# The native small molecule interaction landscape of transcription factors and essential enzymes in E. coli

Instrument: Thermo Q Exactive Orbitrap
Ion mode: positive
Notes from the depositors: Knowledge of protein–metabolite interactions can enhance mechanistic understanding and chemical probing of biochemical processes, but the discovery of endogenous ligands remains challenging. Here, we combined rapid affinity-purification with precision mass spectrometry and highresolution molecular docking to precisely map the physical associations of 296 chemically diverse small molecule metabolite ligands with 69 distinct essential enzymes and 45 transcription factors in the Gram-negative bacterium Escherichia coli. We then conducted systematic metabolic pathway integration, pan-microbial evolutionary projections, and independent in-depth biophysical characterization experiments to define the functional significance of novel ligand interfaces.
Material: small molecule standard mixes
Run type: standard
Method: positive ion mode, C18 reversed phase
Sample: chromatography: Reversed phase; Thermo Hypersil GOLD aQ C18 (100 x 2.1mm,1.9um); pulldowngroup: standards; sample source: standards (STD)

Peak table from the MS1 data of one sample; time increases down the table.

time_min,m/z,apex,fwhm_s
3.94,293.042,2.3e4,19
3.94,407.206,1.8e4,29
3.95,228.196,1.1e5,4
3.95,342.190,2.9e4,5
3.95,362.217,2.3e4,15
3.95,367.174,1.7e4,33
3.95,442.302,1.4e4,22
3.95,284.295,1.4e4,15
3.97,351.228,1.7e5,4
3.97,417.153,1.7e5,5
3.97,415.233,1.4e5,5
3.97,279.094,7.2e4,5
3.97,412.197,5.6e4,4
3.97,449.091,5.0e4,5
3.97,325.163,4.9e4,24
3.97,455.226,4.6e4,7
3.97,450.270,3.3e4,8
3.97,287.201,2.8e4,9
3.97,275.278,2.3e4,28
3.97,403.211,1.9e4,12
3.97,215.165,1.9e4,15
3.97,434.199,1.8e4,11
3.97,209.190,1.5e4,24
3.99,404.207,1.1e5,9
3.99,457.117,4.8e4,5
3.99,202.217,4.5e4,4
3.99,429.149,3.7e4,4
3.99,397.223,3.0e4,29
3.99,151.076,2.9e4,18
3.99,381.190,2.6e4,45
3.99,315.158,2.1e4,7
3.99,365.157,1.7e4,7
3.99,217.086,1.5e4,9
4.01,163.076,2.1e5,7
4.01,394.139,2.1e5,7
4.01,459.111,1.7e5,7
4.01,411.238,1.6e5,4
4.01,230.064,1.6e5,5
4.01,429.249,1.6e5,4
4.01,427.084,1.4e5,7
4.01,262.238,1.3e5,7
4.01,352.112,1.0e5,5
4.01,468.088,9.6e4,7
4.01,371.150,8.6e4,9
4.01,231.102,6.2e4,8
4.01,451.231,5.8e4,4
4.01,393.132,5.5e4,7
4.01,463.061,5.3e4,7
4.01,379.174,5.3e4,8
4.01,443.100,4.8e4,4
4.01,164.047,4.5e4,5
4.01,505.099,4.3e4,4
4.01,183.138,4.3e4,50
4.01,293.136,4.2e4,23
4.01,221.081,3.9e4,8
4.01,444.087,2.8e4,4
4.01,452.250,2.7e4,5
4.01,381.150,2.5e4,5
4.01,307.153,2.4e4,51
4.01,247.133,2.4e4,20
4.01,205.086,2.4e4,51
4.01,169.159,1.9e4,9
4.01,461.046,1.8e4,4
4.03,535.100,1.1e5,4
4.03,318.137,6.5e4,4
4.03,258.207,6.3e4,4
4.03,240.196,5.3e4,7
4.03,185.154,4.1e4,171
4.03,321.169,3.1e4,23
4.03,351.180,2.3e4,31
4.03,330.327,1.5e4,7
4.03,341.158,1.5e4,8
4.03,389.194,1.4e4,7
4.04,245.175,2.2e5,4
4.04,253.142,1.9e5,5
4.04,239.165,1.3e5,7
4.04,167.143,1.2e5,5
4.04,259.191,1.1e5,5
4.04,231.160,1.1e5,5
4.04,303.090,8.1e4,5
4.04,275.164,7.4e4,33
4.04,186.149,5.3e4,10
4.04,356.207,5.1e4,10
4.04,333.206,4.4e4,62
4.04,332.204,4.2e4,4
4.04,313.180,3.3e4,6
4.04,349.163,2.0e4,33
4.04,395.206,2.0e4,40
4.06,237.080,1.4e5,16
4.06,225.043,1.3e5,14
4.06,241.038,5.6e4,15
4.06,227.023,5.3e4,13
4.06,224.063,4.3e4,11
4.06,239.059,4.2e4,16
4.06,263.057,3.8e4,11
4.06,319.190,3.2e4,31
4.06,297.170,3.1e4,50
4.06,327.181,3.0e4,49
4.06,386.254,2.9e4,10
4.06,177.993,2.9e4,39
